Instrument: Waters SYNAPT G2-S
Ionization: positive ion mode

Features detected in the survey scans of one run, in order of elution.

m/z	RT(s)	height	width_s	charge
445.064	151	5.2e3	12	-
178.073	151	3.1e3	17	-
420.155	151	2.5e3	20	-
232.063	151	2.4e3	15	-
291.104	151	2.3e3	24	-
296.080	151	1.5e3	12	-
308.574	151	9.8e2	16	-
245.089	151	9.4e2	24	-
191.941	151	8.5e2	29	-
413.264	151	7.6e2	45	-
118.065	151	4.2e2	20	-
361.040	154	6.9e2	15	-
173.081	154	6.4e2	29	-
167.917	154	6.4e2	32	-
197.024	154	5.2e2	25	-
202.107	159	6.2e3	17	-
507.254	159	1.6e3	24	-
347.155	159	6.9e2	15	-
210.051	159	5.8e2	32	-
322.064	163	7.7e3	29	-
329.025	163	3.4e3	29	-
181.010	163	2.2e3	29	-
344.047	163	2.1e3	22	-
691.155	163	1.7e3	17	-
381.212	163	1.3e3	22	-
637.148	163	9.2e2	24	-
652.102	163	7.9e2	25	-
366.029	163	7.8e2	17	-
272.969	163	5.9e2	29	-
175.002	168	6.4e3	25	-
140.068	168	5.4e3	63	-
452.247	168	1.2e3	25	-
261.978	168	7.8e2	17	-
608.351	168	7.8e2	17	-
637.129	168	6.4e2	33	-
205.021	168	6.3e2	20	-
262.985	171	8.0e3	20	-
591.084	171	7.8e3	17	-
327.595	171	7.5e3	17	2
311.031	171	7.1e3	17	-
603.112	171	5.3e3	20	-
249.978	171	4.7e3	20	-
537.167	171	4.2e3	17	-
174.992	171	4.2e3	29	-
525.140	171	3.7e3	17	1
676.163	171	3.5e3	17	-
606.109	171	3.5e3	17	-
353.039	171	3.4e3	24	-
120.020	171	3.4e3	20	-
191.973	171	3.2e3	20	-
156.020	171	3.1e3	17	-
208.975	171	2.3e3	20	-
236.970	171	2.3e3	20	-
395.026	171	2.3e3	13	-
599.089	171	2.3e3	20	-
263.074	171	2.2e3	17	-
290.079	171	2.1e3	17	-
319.082	171	1.9e3	21	-
192.980	171	1.8e3	20	-
596.141	171	1.8e3	17	-
250.985	171	1.7e3	17	-
673.097	171	1.7e3	37	-
650.099	171	1.7e3	17	-
349.116	171	1.6e3	17	-
322.000	171	1.5e3	25	-
593.087	171	1.5e3	17	-
323.006	171	1.4e3	20	-
689.068	171	1.0e3	20	-
190.965	171	1.0e3	20	-
221.983	171	9.0e2	20	-
193.003	171	8.2e2	20	-
225.978	171	7.4e2	20	-
171.077	171	7.1e2	25	-
185.099	171	6.4e2	24	-
174.039	176	6.2e3	16	-
742.199	176	4.6e3	16	-
510.193	176	4.0e3	16	1
612.056	176	1.7e3	20	-
194.117	176	1.5e3	105	-
601.087	176	1.3e3	17	-
627.063	176	1.2e3	17	-
207.967	176	1.1e3	17	-
109.051	176	6.3e2	25	-
408.149	176	4.7e2	20	-
610.089	180	7.2e3	17	-
532.174	180	4.9e3	12	-
371.602	180	1.7e3	21	-
145.050	180	1.6e3	17	-
511.758	180	1.4e3	17	-
512.004	180	9.0e2	20	-
365.104	183	6.4e3	74	-
370.051	183	5.5e3	12	-
152.071	183	4.6e3	12	-
347.093	183	2.3e3	16	-
136.076	183	1.7e3	24	-
460.127	183	1.1e3	34	-
139.050	188	4.8e3	12	-
385.716	188	2.5e3	21	-
161.032	188	1.7e3	29	-
514.264	188	1.1e3	29	-
476.240	188	6.2e2	26	-
217.104	192	5.8e3	26	-
349.139	192	1.7e3	29	-
137.108	192	1.2e3	34	-
580.315	192	1.1e3	21	-
127.123	192	9.4e2	21	-
175.008	197	6.6e3	17	-
149.060	197	5.2e3	17	-
119.073	197	3.8e3	12	-
131.050	197	3.7e3	22	-
626.057	197	3.6e3	26	-
569.164	197	3.1e3	17	-
666.130	197	2.8e3	22	-
542.066	197	2.4e3	21	-
226.023	197	2.0e3	17	-
250.038	197	1.8e3	17	-
272.019	197	1.6e3	17	-
664.115	197	1.4e3	17	-
387.214	197	1.1e3	21	-
455.199	197	8.8e2	26	-
593.191	200	6.9e3	17	-
632.071	200	4.7e3	26	-
310.176	200	3.7e3	26	1
232.083	200	3.2e3	16	-
254.161	200	1.7e3	38	-
656.381	200	1.2e3	22	-
688.107	200	1.1e3	22	-
431.224	200	1.0e3	29	-
339.684	200	8.6e2	22	-
175.119	200	6.5e2	34	-
249.134	205	6.1e3	21	-
439.227	205	4.1e3	46	1
634.276	205	3.5e3	21	1
461.208	205	2.0e3	29	-
487.267	209	6.9e3	17	-
612.296	209	6.1e3	29	1
498.259	209	5.7e3	21	-
420.155	209	5.3e3	21	-
306.189	209	2.9e3	17	-
115.054	209	2.8e3	24	-
339.054	209	2.6e3	16	-
656.259	209	2.5e3	26	-
265.034	209	2.2e3	24	-
434.227	209	1.9e3	24	-
214.019	209	1.4e3	24	-
445.216	209	1.4e3	34	-
499.255	209	1.1e3	21	-
145.062	209	9.7e2	26	-
173.078	209	9.6e2	50	-
538.128	209	9.4e2	38	-
428.260	209	8.3e2	33	-
182.057	209	7.0e2	24	-
366.108	209	6.6e2	33	-
159.092	212	6.0e3	38	-
143.073	212	5.9e3	38	-
452.248	212	4.5e3	16	-
142.065	212	4.5e3	29	-
486.061	212	3.3e3	21	-
160.076	212	2.5e3	29	-
117.058	212	2.4e3	29	-
308.092	212	2.0e3	29	-
311.030	212	1.9e3	24	-
205.097	212	1.6e3	24	-
373.216	212	1.5e3	42	-
425.204	212	1.5e3	26	3
620.158	212	1.3e3	16	-
433.227	212	1.0e3	34	-
147.113	212	8.9e2	71	-
187.008	212	6.7e2	21	-
447.133	212	5.6e2	21	-
386.215	217	4.0e3	16	-
412.145	217	3.7e3	16	-
423.236	217	3.4e3	26	2
130.066	217	3.0e3	34	-
468.244	217	2.9e3	34	1
351.682	217	2.1e3	26	-
117.070	217	1.2e3	24	-
438.739	217	7.5e2	22	-
443.235	217	7.0e2	26	-
500.280	217	6.7e2	24	-
350.120	221	7.1e3	17	-
292.117	221	5.7e3	17	-
230.096	221	5.3e3	17	-
243.044	221	5.2e3	34	-
132.081	221	4.6e3	34	-
281.105	221	3.8e3	29	-
427.732	221	3.1e3	22	-
557.250	221	2.9e3	38	2
380.194	221	2.2e3	29	-
456.214	221	2.2e3	21	-
578.301	221	1.8e3	17	-
543.536	221	1.7e3	17	-
272.170	221	1.6e3	62	-
490.224	221	9.4e2	45	-
367.204	221	5.7e2	45	-
543.286	226	2.5e3	22	-
280.122	226	2.2e3	33	-
440.756	226	2.0e3	21	-
110.072	226	1.8e3	33	-
451.747	226	1.2e3	22	-
